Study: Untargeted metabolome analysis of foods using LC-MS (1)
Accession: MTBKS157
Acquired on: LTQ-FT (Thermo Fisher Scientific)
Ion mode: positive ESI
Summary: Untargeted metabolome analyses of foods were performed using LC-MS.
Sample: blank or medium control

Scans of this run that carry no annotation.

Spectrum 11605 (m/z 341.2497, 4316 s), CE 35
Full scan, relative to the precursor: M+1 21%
247.220 63
323.270 999

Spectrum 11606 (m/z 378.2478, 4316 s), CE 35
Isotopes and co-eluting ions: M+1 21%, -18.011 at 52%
125.125 108
126.898 90
138.941 82
145.037 131
154.960 59
165.118 104
168.175 66
171.061 130
207.094 69
216.886 106
238.885 67
265.038 147
289.047 117
295.239 95
311.115 143
331.724 60
342.310 261
343.236 204
346.901 71
360.079 999
361.019 953
369.139 65

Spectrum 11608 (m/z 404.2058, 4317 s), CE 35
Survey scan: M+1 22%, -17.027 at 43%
337.365 94
354.700 81
355.301 303
386.206 125
387.043 999

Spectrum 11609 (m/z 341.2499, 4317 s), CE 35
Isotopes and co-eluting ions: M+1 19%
305.196 41
323.294 999

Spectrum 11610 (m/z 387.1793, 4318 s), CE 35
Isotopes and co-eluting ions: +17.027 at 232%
118.857 162
127.035 162
144.988 441
232.946 98
245.032 367
251.160 89
257.102 363
263.031 401
265.145 388
281.129 999
299.194 161
310.073 149
331.255 138
339.274 78
340.123 212
340.919 141
345.826 86
351.381 242
358.244 201
358.968 223
369.271 627
383.287 248

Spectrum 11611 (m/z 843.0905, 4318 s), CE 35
611.336 115
676.887 388
731.604 335
762.847 473
790.595 999
796.530 351
822.771 450

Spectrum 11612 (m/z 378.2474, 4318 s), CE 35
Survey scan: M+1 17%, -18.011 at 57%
122.956 135
144.822 167
145.891 107
155.181 90
161.075 117
165.210 125
169.168 57
173.006 67
189.205 57
197.022 88
223.182 60
256.221 60
259.169 148
289.052 293
293.090 56
320.260 63
329.078 151
336.951 209
342.855 321
360.228 999
361.122 578
369.022 110

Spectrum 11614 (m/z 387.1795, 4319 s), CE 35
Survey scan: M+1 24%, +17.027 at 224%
118.838 86
126.924 309
144.913 50
185.159 57
190.166 73
203.081 88
232.912 278
245.125 54
262.957 579
265.185 189
272.984 106
281.093 999
301.331 51
323.393 88
328.409 54
336.948 50
338.007 126
341.219 58
351.202 181
355.231 139
369.227 476
377.228 70

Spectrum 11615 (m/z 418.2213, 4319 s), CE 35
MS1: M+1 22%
267.026 38
281.094 78
369.213 75
387.069 999

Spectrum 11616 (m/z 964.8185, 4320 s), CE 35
265.876 209
531.475 951
736.458 520
891.837 526
926.018 306
935.727 520
946.561 999

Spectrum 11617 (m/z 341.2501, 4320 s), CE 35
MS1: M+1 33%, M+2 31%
305.306 54
323.343 999

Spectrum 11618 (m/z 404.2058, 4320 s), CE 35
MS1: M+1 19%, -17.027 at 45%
280.967 45
328.196 35
338.241 78
355.209 128
356.310 156
369.348 31
388.272 999

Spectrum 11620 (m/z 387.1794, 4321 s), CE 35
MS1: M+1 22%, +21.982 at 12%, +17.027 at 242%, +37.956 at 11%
118.939 72
126.956 155
144.885 47
203.097 61
233.170 112
245.029 136
263.064 470
265.096 243
281.063 999
326.191 40
327.216 47
355.118 65
367.950 46
369.176 596

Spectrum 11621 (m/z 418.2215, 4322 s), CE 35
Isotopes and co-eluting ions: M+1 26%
267.089 37
281.140 72
369.274 74
387.073 999

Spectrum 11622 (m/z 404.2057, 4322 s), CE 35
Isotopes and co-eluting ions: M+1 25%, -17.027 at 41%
338.396 44
355.308 36
356.345 54
388.022 999

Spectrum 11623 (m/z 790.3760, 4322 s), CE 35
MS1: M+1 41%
305.878 600
351.231 252
476.373 378
516.826 359
672.024 167
694.174 463
723.800 649
748.921 245
754.163 298
772.055 999
773.271 289
780.689 178

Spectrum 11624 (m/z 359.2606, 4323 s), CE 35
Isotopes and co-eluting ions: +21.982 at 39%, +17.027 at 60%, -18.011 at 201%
265.285 57
308.159 108
341.222 999

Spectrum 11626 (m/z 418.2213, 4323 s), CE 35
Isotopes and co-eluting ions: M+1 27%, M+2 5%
281.044 48
369.146 55
387.209 999

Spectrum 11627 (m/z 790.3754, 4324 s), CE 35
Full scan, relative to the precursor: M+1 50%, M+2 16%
359.332 97
605.376 599
659.238 482
676.562 235
726.438 219
736.011 450
738.374 999
759.708 85
771.735 245
786.715 114

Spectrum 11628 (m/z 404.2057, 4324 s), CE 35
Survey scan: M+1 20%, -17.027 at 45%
355.185 55
356.226 51
387.395 161
388.166 999

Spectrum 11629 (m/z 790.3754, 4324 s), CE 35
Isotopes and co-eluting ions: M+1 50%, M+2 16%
277.142 253
332.057 611
508.302 114
550.094 94
613.208 355
654.482 125
671.445 225
693.497 688
700.485 267
744.989 999
773.115 689
773.784 142

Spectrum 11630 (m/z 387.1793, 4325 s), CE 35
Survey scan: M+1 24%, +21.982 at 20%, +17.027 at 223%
126.994 224
145.126 57
216.256 51
233.164 56
234.186 58
246.079 178
262.944 318
263.968 353
265.062 279
265.831 59
275.051 79
281.163 476
282.018 999
296.172 136
324.981 113
327.746 158
339.243 403
342.248 63
352.198 219
356.951 163
370.268 288
371.310 126

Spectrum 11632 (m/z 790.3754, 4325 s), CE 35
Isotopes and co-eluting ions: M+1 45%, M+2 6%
285.871 415
309.057 421
382.362 326
714.012 999
721.925 85
772.485 310

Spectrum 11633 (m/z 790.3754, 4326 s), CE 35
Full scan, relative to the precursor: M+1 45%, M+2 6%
431.740 222
461.947 417
671.500 283
677.893 278
709.932 186
749.931 491
754.898 470
772.965 999

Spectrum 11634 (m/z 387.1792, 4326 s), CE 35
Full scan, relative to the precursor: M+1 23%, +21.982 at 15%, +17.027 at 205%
109.991 52
118.979 83
119.956 54
167.164 66
197.839 57
214.875 87
224.988 47
233.154 96
234.083 173
246.281 73
262.935 269
264.026 673
265.247 222
266.149 194
281.052 483
282.146 999
283.256 64
308.980 59
317.224 49
339.310 138
353.059 66
369.855 270

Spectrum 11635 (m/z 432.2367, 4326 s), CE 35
262.804 33
267.048 57
281.165 44
369.094 69
387.146 999
413.342 37
414.411 60

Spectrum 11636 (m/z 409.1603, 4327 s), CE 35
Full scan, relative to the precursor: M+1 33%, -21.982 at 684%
164.033 119
178.101 125
229.238 107
237.170 239
263.145 176
267.184 103
278.160 158
289.117 999
290.089 330
297.975 161
324.089 137
342.362 101
348.837 545
353.259 206
365.343 204
370.951 129
372.281 99
374.283 136
381.264 263
388.049 300
390.313 506
391.330 966

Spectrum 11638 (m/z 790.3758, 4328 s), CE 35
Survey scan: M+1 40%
509.202 115
589.596 422
610.300 178
711.266 44
719.760 793
721.058 290
726.822 270
756.480 325
760.994 999
772.729 493

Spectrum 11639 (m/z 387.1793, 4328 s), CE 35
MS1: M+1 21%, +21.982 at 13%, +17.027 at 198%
118.918 92
131.024 107
145.100 225
192.200 83
214.764 95
215.851 155
233.214 271
234.036 165
241.217 123
262.970 534
264.067 708
265.200 259
266.233 106
281.054 869
282.114 999
325.133 99
343.151 179
346.798 158
353.277 251
369.215 240
370.164 431
371.286 318

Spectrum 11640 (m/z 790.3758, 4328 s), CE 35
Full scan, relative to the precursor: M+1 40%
360.173 62
382.188 85
410.204 138
573.468 387
586.340 411
653.829 343
670.682 796
690.742 190
751.891 277
757.384 133
758.038 563
762.304 506
772.014 254
773.188 602
774.145 67
783.128 999
790.371 175

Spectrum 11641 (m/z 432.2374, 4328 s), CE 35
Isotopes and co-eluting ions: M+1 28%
266.826 48
281.204 77
369.123 90
387.194 999
415.260 47

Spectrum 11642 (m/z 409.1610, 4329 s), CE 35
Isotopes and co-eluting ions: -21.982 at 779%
120.969 93
143.140 38
207.201 82
237.249 51
270.817 46
289.152 999
309.360 69
318.911 300
323.087 204
324.160 95
339.144 55
352.022 115
363.407 137
364.031 78
367.185 44
368.224 67
372.949 206
373.962 84
388.471 230
390.435 786
391.163 664
395.256 104

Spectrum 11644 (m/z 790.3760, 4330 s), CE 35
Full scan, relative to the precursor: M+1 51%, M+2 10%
549.456 442
606.496 465
640.246 485
657.095 999
774.145 169

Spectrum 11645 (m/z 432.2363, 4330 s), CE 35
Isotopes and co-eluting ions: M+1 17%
263.059 36
267.029 52
280.983 79
369.208 46
387.168 999

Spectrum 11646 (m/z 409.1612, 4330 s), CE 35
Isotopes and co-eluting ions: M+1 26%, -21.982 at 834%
129.150 152
150.932 42
161.029 64
181.080 314
197.215 135
199.243 95
246.036 57
249.213 61
266.884 45
283.201 92
289.258 999
302.225 46
312.222 127
319.087 33
368.212 38
372.297 35
391.462 301
400.482 460

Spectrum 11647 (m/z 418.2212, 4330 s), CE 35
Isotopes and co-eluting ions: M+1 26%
263.803 36
281.060 40
282.284 41
370.200 71
387.069 389
388.142 999
401.375 51

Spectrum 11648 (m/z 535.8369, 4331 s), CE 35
254.919 206
263.860 244
272.968 190
302.081 253
333.782 357
335.281 361
336.394 205
371.347 219
395.889 178
406.392 859
419.081 224
421.398 290
434.231 584
475.200 211
477.886 176
488.177 615
494.158 426
495.470 633
499.224 569
517.164 999
518.844 643
527.051 417

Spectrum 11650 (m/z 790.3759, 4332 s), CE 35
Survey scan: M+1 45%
363.038 277
404.958 197
584.117 65
602.774 145
699.656 419
704.467 219
712.276 99
722.199 65
734.974 164
753.908 133
756.421 392
769.991 999
772.714 71
773.604 310

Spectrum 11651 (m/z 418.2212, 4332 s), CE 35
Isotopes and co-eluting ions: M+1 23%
280.984 31
282.055 34
370.133 40
387.077 283
388.186 999

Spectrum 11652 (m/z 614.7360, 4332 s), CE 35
316.133 999
596.298 469

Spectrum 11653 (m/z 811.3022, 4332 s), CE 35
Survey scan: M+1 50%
403.078 131
519.134 934
665.882 722
775.406 999
793.578 363

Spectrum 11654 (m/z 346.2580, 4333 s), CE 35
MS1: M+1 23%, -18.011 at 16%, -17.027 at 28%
165.047 70
177.049 115
191.010 124
213.019 80
223.219 77
227.252 85
235.124 167
240.927 296
249.237 75
267.216 153
275.242 845
283.120 106
293.272 527
294.044 96
297.255 105
305.035 148
311.126 228
315.251 110
318.188 143
328.407 999
329.284 179
337.396 117

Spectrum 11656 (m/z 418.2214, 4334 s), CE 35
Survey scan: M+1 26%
266.875 33
280.968 37
282.069 53
387.181 301
388.138 999
401.404 34

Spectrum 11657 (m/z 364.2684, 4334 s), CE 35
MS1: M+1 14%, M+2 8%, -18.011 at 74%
110.950 121
115.111 114
135.159 184
150.880 78
165.062 247
197.168 226
199.046 78
200.930 101
228.070 83
248.167 72
270.904 72
277.244 93
278.221 118
279.932 123
292.034 99
295.222 105
303.875 521
306.250 141
322.790 120
329.113 88
346.126 999
347.093 262

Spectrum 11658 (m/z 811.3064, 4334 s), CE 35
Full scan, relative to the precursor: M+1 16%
259.770 233
388.208 244
515.029 564
664.157 440
691.173 280
711.305 261
731.890 215
775.052 205
782.626 116
792.728 85
794.631 999

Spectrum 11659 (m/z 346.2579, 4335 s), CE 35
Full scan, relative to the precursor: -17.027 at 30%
139.069 138
183.228 131
187.082 151
213.110 140
223.219 183
225.237 168
233.147 320
241.056 281
249.205 155
253.150 156
255.142 159
275.332 807
279.323 144
293.222 999
297.058 188
304.915 322
309.320 258
310.317 390
311.137 384
328.295 603
329.152 611
331.287 246

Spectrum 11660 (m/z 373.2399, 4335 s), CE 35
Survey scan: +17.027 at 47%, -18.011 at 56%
138.860 101
173.050 103
197.066 54
204.765 57
214.895 38
225.204 35
243.251 37
279.132 281
281.066 112
284.012 38
285.130 62
293.046 41
309.146 35
324.351 58
327.116 178
332.332 36
337.331 63
355.212 999
364.444 78

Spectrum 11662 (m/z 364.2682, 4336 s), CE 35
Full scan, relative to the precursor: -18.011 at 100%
123.057 47
149.048 64
155.155 43
171.146 39
173.191 35
175.105 113
180.999 61
211.161 52
229.012 35
236.939 145
253.319 104
261.311 40
274.880 50
287.187 72
295.105 139
314.922 96
319.885 72
327.945 100
341.423 68
346.259 999
353.295 54

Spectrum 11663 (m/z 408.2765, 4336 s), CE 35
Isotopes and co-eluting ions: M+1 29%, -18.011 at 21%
127.096 45
140.861 47
187.024 61
229.097 57
231.146 34
245.122 149
250.111 136
278.956 101
286.894 77
289.203 999
300.783 82
315.772 31
335.334 183
349.025 36
362.339 36
363.390 83
367.350 39
372.381 180
390.146 143
391.151 723
403.317 186

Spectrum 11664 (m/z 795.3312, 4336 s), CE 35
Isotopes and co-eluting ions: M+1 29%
327.174 108
409.413 999
439.472 151
513.325 298
546.121 102
571.265 153
621.480 764
637.137 355
641.168 146
759.043 432
776.887 552

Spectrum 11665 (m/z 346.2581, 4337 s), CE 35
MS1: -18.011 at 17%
108.999 214
126.903 85
152.818 70
198.897 112
220.947 65
228.948 105
235.222 277
239.216 92
241.121 281
251.095 123
253.031 129
275.170 768
279.147 523
293.263 999
301.022 98
305.147 184
310.732 757
315.128 149
316.030 153
327.383 235
328.233 877
329.233 635

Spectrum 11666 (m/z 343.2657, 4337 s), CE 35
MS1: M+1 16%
307.244 68
325.298 999

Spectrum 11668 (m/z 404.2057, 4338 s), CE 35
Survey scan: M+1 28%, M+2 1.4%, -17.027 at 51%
387.059 999

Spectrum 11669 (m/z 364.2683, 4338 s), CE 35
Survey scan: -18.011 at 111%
106.986 99
119.126 120
121.133 368
125.006 83
135.148 175
145.087 67
148.941 86
152.064 56
183.235 56
217.265 176
223.062 159
239.155 127
253.114 79
259.151 127
277.347 355
279.914 129
288.326 158
314.300 93
341.041 117
346.201 999
347.088 60
354.776 223

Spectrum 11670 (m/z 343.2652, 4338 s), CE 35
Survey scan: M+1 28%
122.962 31
251.193 43
325.271 999

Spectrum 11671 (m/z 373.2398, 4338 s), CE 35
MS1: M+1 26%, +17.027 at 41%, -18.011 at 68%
111.067 112
155.107 95
161.046 59
210.990 115
279.189 87
309.959 75
337.324 327
339.308 41
342.305 35
355.250 999
356.278 108

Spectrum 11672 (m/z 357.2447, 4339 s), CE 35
251.275 202
265.261 69
317.773 42
323.230 53
341.266 999
342.222 38
349.939 70
350.787 55

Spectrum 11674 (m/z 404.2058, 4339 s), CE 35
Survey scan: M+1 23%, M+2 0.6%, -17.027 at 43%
355.344 34
387.040 999

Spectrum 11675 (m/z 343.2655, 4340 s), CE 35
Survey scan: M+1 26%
307.284 30
325.276 999

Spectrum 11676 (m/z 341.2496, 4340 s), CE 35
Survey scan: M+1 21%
323.267 999
